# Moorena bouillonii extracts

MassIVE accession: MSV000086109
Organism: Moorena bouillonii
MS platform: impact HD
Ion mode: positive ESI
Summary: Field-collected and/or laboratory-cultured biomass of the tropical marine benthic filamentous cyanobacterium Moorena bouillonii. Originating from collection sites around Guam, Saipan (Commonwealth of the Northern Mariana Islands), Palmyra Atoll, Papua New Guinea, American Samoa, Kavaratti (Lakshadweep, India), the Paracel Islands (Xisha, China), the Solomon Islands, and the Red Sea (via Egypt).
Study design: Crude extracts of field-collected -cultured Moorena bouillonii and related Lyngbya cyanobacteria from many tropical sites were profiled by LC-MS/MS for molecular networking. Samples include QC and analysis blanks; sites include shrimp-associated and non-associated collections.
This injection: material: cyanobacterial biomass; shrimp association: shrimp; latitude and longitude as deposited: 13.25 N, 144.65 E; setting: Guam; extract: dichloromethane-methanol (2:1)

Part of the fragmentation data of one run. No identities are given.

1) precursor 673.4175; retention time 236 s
99.015; 22%
111.016; 39%
115.048; 30%
137.108; 23%
143.046; 100%
147.094; 17%
155.084; 13%
161.111; 23%
165.105; 14%
175.075; 19%
207.120; 26%
221.136; 29%
225.131; 34%
257.161; 18%

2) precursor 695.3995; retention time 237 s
265.127; 1%
279.144; 4%
280.148; 1%
439.225; 16%
440.229; 4%
441.232; 1%
521.307; 2%
522.310; 1%
695.400; 100%

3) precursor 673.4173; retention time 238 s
85.033; 17%
99.015; 26%
111.016; 42%
115.048; 36%
137.108; 24%
143.046; 100%
147.093; 16%
161.110; 21%
165.106; 18%
175.076; 20%
207.120; 27%
221.137; 33%
225.132; 34%
257.160; 18%

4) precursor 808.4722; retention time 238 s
116.043; 19%
318.179; 14%
328.026; 17%
398.070; 19%
467.271; 48%
495.263; 86%
496.266; 34%
580.319; 98%
581.321; 28%
610.337; 18%
693.404; 19%
695.397; 59%
696.399; 17%
808.473; 100%

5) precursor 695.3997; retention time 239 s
265.128; 1%
279.144; 4%
280.147; 1%
439.226; 17%
440.229; 4%
441.231; 1%
521.307; 2%
522.310; 1%
695.400; 100%

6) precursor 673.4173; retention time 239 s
85.033; 16%
99.015; 25%
111.016; 41%
115.048; 31%
137.108; 22%
143.046; 100%
147.093; 16%
155.084; 15%
161.110; 23%
175.075; 20%
207.120; 27%
221.136; 28%
225.132; 35%
257.160; 20%

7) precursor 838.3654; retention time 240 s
326.029; 49%
328.027; 38%
368.041; 100%
370.039; 100%
396.073; 36%
398.072; 45%
495.145; 84%
497.144; 71%
523.176; 43%
525.175; 40%
622.249; 56%
624.246; 58%
650.281; 43%
652.278; 36%

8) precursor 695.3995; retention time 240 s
265.127; 1%
279.144; 5%
280.147; 1%
439.225; 17%
440.229; 4%
441.232; 1%
521.306; 2%
522.312; 1%
651.410; 1%
695.399; 100%

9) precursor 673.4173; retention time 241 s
85.033; 15%
99.015; 28%
111.016; 40%
115.048; 32%
137.108; 21%
143.046; 100%
147.093; 17%
161.110; 22%
165.105; 16%
175.075; 19%
207.120; 27%
221.136; 28%
225.131; 31%
257.160; 20%

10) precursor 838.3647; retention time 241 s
326.029; 61%
328.027; 59%
368.042; 100%
370.039; 94%
396.074; 52%
398.072; 47%
495.145; 87%
497.144; 77%
523.177; 55%
525.176; 46%
622.250; 67%
624.248; 59%
650.279; 50%
652.278; 47%

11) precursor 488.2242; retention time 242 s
120.075; 32%
382.244; 34%
383.245; 9%
384.240; 11%
396.260; 9%
418.221; 100%
419.225; 23%
420.219; 59%
421.222; 15%
432.237; 33%
434.235; 21%
450.249; 12%
454.199; 18%
456.196; 14%

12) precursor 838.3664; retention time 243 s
326.029; 70%
328.027; 57%
368.041; 100%
370.039; 86%
396.073; 71%
398.072; 60%
495.144; 83%
497.143; 73%
523.178; 60%
525.175; 60%
622.248; 65%
624.247; 63%
650.281; 58%
652.278; 55%

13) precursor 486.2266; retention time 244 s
120.075; 28%
382.243; 37%
383.246; 9%
396.260; 13%
418.221; 100%
419.225; 24%
420.218; 54%
421.223; 9%
432.238; 32%
433.237; 9%
434.237; 19%
450.248; 11%
454.198; 17%
456.196; 13%

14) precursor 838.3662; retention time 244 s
326.029; 72%
328.027; 61%
368.041; 100%
370.039; 91%
396.073; 70%
398.072; 72%
495.144; 75%
497.143; 73%
523.177; 67%
525.176; 65%
622.248; 61%
624.247; 58%
650.281; 64%
652.279; 59%

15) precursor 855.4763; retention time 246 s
439.226; 8%
440.229; 2%
622.342; 1%
681.387; 1%
736.375; 2%
742.261; 1%
744.263; 1%
764.408; 1%
778.421; 31%
779.424; 8%
780.429; 2%
855.476; 100%

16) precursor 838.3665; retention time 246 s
326.028; 89%
328.027; 73%
368.041; 100%
370.039; 95%
396.073; 73%
398.071; 71%
495.145; 83%
497.143; 75%
523.177; 77%
525.175; 70%
622.248; 69%
624.247; 58%
650.279; 69%
652.279; 65%

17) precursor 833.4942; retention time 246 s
111.016; 38%
115.048; 26%
143.046; 100%
175.075; 26%
225.131; 23%
243.144; 28%
326.028; 43%
368.041; 51%
370.038; 25%
396.073; 43%
495.145; 45%
523.177; 38%
622.248; 35%
650.279; 34%

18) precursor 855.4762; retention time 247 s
439.225; 9%
440.229; 2%
622.339; 1%
681.383; 1%
736.372; 1%
742.259; 1%
764.405; 1%
778.422; 21%
779.425; 5%
780.426; 1%
855.475; 100%

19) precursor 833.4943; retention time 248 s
99.015; 17%
111.016; 40%
115.048; 26%
143.046; 100%
175.075; 26%
225.132; 22%
243.144; 29%
326.028; 20%
368.041; 23%
396.073; 22%
495.146; 21%
523.178; 21%
622.247; 17%
650.281; 18%

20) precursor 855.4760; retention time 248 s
439.226; 10%
440.229; 2%
681.385; 1%
736.372; 1%
778.422; 9%
779.425; 2%
780.424; 1%
855.476; 100%

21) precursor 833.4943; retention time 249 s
75.011; 10%
99.015; 18%
111.016; 35%
115.048; 26%
137.107; 11%
143.046; 100%
175.076; 26%
207.120; 16%
225.131; 21%
243.144; 30%
326.028; 9%
368.041; 11%
396.073; 9%
495.145; 10%

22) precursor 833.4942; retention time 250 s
75.011; 9%
99.015; 21%
101.030; 8%
111.016; 42%
115.048; 27%
137.107; 13%
143.046; 100%
144.049; 8%
175.076; 28%
207.120; 15%
225.132; 22%
243.144; 31%
368.041; 7%
485.307; 8%

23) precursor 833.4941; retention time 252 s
75.011; 8%
85.033; 6%
99.015; 17%
101.030; 6%
111.016; 40%
115.048; 29%
137.107; 11%
143.046; 100%
144.049; 8%
175.075; 28%
207.120; 15%
225.132; 21%
243.144; 32%
485.306; 8%

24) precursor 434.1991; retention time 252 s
153.038; 11%
166.047; 4%
338.161; 3%
344.231; 19%
345.235; 5%
380.210; 100%
381.213; 24%
382.207; 33%
383.210; 5%
398.221; 31%
399.224; 7%
400.219; 10%
416.188; 3%
434.199; 5%

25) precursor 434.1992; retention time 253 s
152.030; 3%
153.038; 14%
166.047; 5%
338.161; 3%
344.232; 19%
345.235; 4%
380.210; 100%
381.213; 26%
382.207; 32%
383.210; 5%
398.221; 30%
399.224; 7%
400.218; 10%
434.199; 5%

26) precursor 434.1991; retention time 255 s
152.030; 4%
153.038; 14%
166.047; 5%
338.161; 3%
344.232; 20%
345.235; 5%
380.210; 100%
381.213; 25%
382.207; 32%
383.210; 5%
398.221; 28%
399.224; 6%
400.218; 10%
434.198; 5%

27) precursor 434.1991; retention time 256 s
152.030; 3%
153.038; 13%
166.047; 5%
338.161; 4%
344.231; 19%
345.235; 5%
380.210; 100%
381.213; 25%
382.207; 31%
383.210; 5%
398.221; 29%
399.224; 7%
400.219; 10%
434.199; 4%

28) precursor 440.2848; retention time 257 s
153.037; 14%
344.233; 11%
345.234; 12%
381.212; 21%
382.207; 100%
383.210; 51%
384.207; 24%
400.218; 27%
401.221; 11%
402.217; 7%
404.306; 72%
405.310; 20%
438.191; 7%
440.284; 18%

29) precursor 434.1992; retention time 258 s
152.030; 3%
153.038; 14%
166.047; 5%
338.160; 3%
344.231; 18%
345.235; 4%
380.210; 100%
381.213; 25%
382.207; 32%
383.210; 5%
398.221; 29%
399.224; 7%
400.219; 9%
434.198; 4%

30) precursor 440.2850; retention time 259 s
153.038; 10%
344.232; 8%
345.234; 10%
381.213; 19%
382.207; 77%
383.210; 41%
384.208; 20%
400.218; 23%
401.223; 8%
402.217; 5%
404.307; 100%
405.310; 26%
438.191; 6%
440.285; 13%

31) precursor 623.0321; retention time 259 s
289.931; 5%
331.944; 10%
351.951; 6%
393.964; 18%
413.971; 10%
415.967; 10%
455.982; 16%
457.980; 5%
475.989; 15%
477.985; 32%
540.004; 82%
541.006; 10%
558.015; 27%
623.031; 100%

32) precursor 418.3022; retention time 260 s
88.045; 5%
102.062; 4%
120.075; 16%
350.296; 100%
351.300; 25%
352.303; 3%
364.313; 31%
365.316; 8%
382.324; 7%
386.274; 19%
387.278; 5%
388.272; 6%
400.291; 7%
418.302; 4%

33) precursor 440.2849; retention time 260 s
153.037; 3%
344.232; 3%
345.236; 3%
381.213; 5%
382.207; 26%
383.210; 13%
384.208; 6%
400.218; 8%
401.220; 3%
404.306; 100%
405.310; 26%
406.313; 3%
438.195; 2%
440.285; 5%

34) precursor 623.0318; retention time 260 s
289.931; 5%
331.943; 7%
351.951; 6%
393.963; 16%
413.971; 11%
415.966; 11%
455.983; 16%
457.979; 5%
475.990; 17%
477.985; 28%
540.004; 84%
541.008; 10%
558.015; 26%
623.031; 100%

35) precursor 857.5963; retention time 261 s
404.307; 100%
405.310; 26%
406.313; 3%
440.285; 19%
441.288; 5%
442.283; 6%

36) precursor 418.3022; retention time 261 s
88.045; 4%
102.062; 4%
120.075; 15%
350.296; 100%
351.299; 24%
352.302; 3%
364.313; 33%
365.316; 8%
382.323; 7%
386.275; 14%
387.278; 3%
388.272; 4%
400.290; 5%
418.302; 4%

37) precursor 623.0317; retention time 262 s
289.931; 5%
331.944; 8%
351.951; 7%
393.963; 16%
413.971; 10%
415.965; 11%
455.982; 14%
475.989; 17%
477.984; 30%
540.003; 80%
541.006; 8%
558.015; 25%
589.345; 6%
623.031; 100%

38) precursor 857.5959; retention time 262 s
404.307; 100%
405.311; 25%
406.314; 3%
440.285; 21%
441.288; 5%
442.283; 6%

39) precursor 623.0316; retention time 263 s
331.944; 10%
351.951; 7%
393.963; 17%
413.971; 12%
415.965; 12%
455.983; 15%
457.980; 5%
475.989; 17%
477.985; 33%
540.004; 84%
541.008; 9%
558.015; 27%
589.343; 11%
623.032; 100%

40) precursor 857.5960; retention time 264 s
404.307; 100%
405.310; 28%
406.314; 3%
440.285; 23%
441.287; 6%
442.282; 6%

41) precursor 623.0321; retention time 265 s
331.945; 9%
351.951; 7%
393.964; 19%
413.970; 12%
415.967; 12%
455.983; 17%
475.990; 18%
477.985; 35%
540.003; 87%
541.006; 9%
558.015; 26%
589.345; 24%
590.349; 6%
623.032; 100%

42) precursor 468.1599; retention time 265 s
153.037; 15%
378.194; 68%
379.198; 16%
380.192; 17%
394.190; 5%
414.172; 100%
415.175; 23%
416.169; 61%
417.172; 9%
430.167; 12%
432.181; 41%
433.185; 10%
434.180; 25%
468.158; 10%

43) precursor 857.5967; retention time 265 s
404.307; 100%
405.311; 25%
406.314; 4%
440.285; 14%
441.287; 4%
442.283; 4%

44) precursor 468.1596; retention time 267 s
153.038; 15%
358.212; 7%
378.194; 67%
379.197; 15%
380.192; 19%
414.172; 100%
415.176; 23%
416.170; 57%
417.172; 9%
430.169; 16%
432.181; 42%
433.184; 11%
434.180; 24%
468.156; 10%

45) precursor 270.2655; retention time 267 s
100.045; 1%
102.062; 10%
116.080; 3%
130.096; 3%
144.114; 1%
158.135; 1%
252.253; 2%
270.266; 100%

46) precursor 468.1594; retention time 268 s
153.037; 14%
378.194; 65%
379.196; 19%
380.191; 20%
394.188; 8%
414.172; 100%
415.175; 25%
416.169; 58%
417.172; 9%
430.167; 19%
432.179; 43%
433.184; 9%
434.180; 23%
468.159; 12%

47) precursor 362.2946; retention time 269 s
117.043; 22%
204.056; 13%
232.061; 52%
247.100; 5%
250.072; 10%
360.353; 29%
362.294; 100%

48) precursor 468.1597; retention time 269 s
153.038; 16%
358.211; 7%
378.194; 71%
379.196; 16%
380.191; 22%
414.172; 100%
415.175; 25%
416.169; 57%
417.174; 9%
430.167; 15%
432.181; 38%
433.183; 10%
434.179; 22%
468.158; 9%

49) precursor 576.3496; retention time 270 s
176.048; 7%
269.122; 17%
308.136; 11%
324.132; 12%
330.194; 7%
366.180; 29%
367.183; 6%
380.161; 14%
444.265; 7%
462.277; 18%
463.280; 6%
534.302; 46%
535.306; 14%
576.350; 100%

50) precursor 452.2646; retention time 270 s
102.063; 7%
120.075; 38%
384.258; 90%
385.263; 21%
386.258; 27%
398.274; 32%
420.237; 100%
421.240; 33%
422.234; 62%
423.235; 12%
434.255; 31%
435.254; 13%
436.251; 16%
452.266; 13%

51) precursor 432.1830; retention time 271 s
126.011; 3%
169.034; 7%
170.042; 2%
182.043; 7%
360.227; 32%
361.230; 7%
396.205; 100%
397.209; 26%
398.202; 33%
399.204; 5%
432.183; 5%

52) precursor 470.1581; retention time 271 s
153.037; 19%
378.194; 69%
379.198; 17%
380.191; 24%
414.172; 100%
415.175; 22%
416.169; 58%
417.173; 15%
418.167; 12%
432.182; 36%
433.187; 9%
434.179; 16%
468.155; 6%
470.156; 6%

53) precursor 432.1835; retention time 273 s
126.011; 4%
168.026; 2%
169.034; 9%
170.041; 2%
182.043; 8%
360.227; 26%
361.230; 6%
396.205; 100%
397.208; 25%
398.203; 32%
399.206; 5%
432.183; 5%

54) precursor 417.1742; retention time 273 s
95.058; 6%
107.057; 5%
120.074; 6%
135.089; 8%
149.108; 7%
161.111; 5%
293.196; 31%
294.197; 5%
335.247; 100%
336.248; 15%
350.295; 27%
351.300; 5%
364.315; 7%
384.254; 7%

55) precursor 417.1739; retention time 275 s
95.057; 4%
135.058; 3%
137.072; 3%
145.075; 4%
171.096; 3%
235.189; 4%
293.198; 18%
335.246; 100%
336.249; 21%
350.295; 20%
364.309; 6%
386.276; 5%
415.271; 9%
417.179; 7%

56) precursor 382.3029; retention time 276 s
117.043; 3%
131.059; 2%
133.076; 3%
143.062; 3%
159.095; 15%
173.111; 11%
185.113; 3%
213.146; 2%
223.132; 2%
255.198; 2%
300.220; 31%
301.222; 7%
364.348; 2%
382.303; 100%

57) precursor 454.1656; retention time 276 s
120.076; 15%
348.282; 9%
382.211; 30%
384.259; 68%
385.262; 14%
386.256; 18%
398.276; 24%
400.277; 9%
416.287; 9%
418.187; 100%
419.192; 25%
420.187; 36%
421.190; 9%
422.235; 7%

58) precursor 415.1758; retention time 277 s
81.038; 5%
109.072; 7%
121.074; 5%
133.075; 6%
135.092; 4%
145.078; 5%
149.108; 5%
217.176; 4%
293.196; 21%
335.245; 100%
336.248; 21%
350.290; 5%
380.381; 7%
412.401; 5%

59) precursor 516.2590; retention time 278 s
362.296; 12%
363.302; 3%
398.275; 100%
399.278; 26%
400.273; 27%
401.278; 5%
444.303; 3%
480.281; 18%
481.284; 5%
482.280; 5%

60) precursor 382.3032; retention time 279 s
105.042; 4%
114.064; 2%
117.044; 3%
133.077; 6%
143.060; 4%
159.095; 17%
173.111; 12%
185.112; 6%
187.130; 2%
223.131; 2%
255.195; 4%
300.221; 42%
301.225; 8%
382.303; 100%
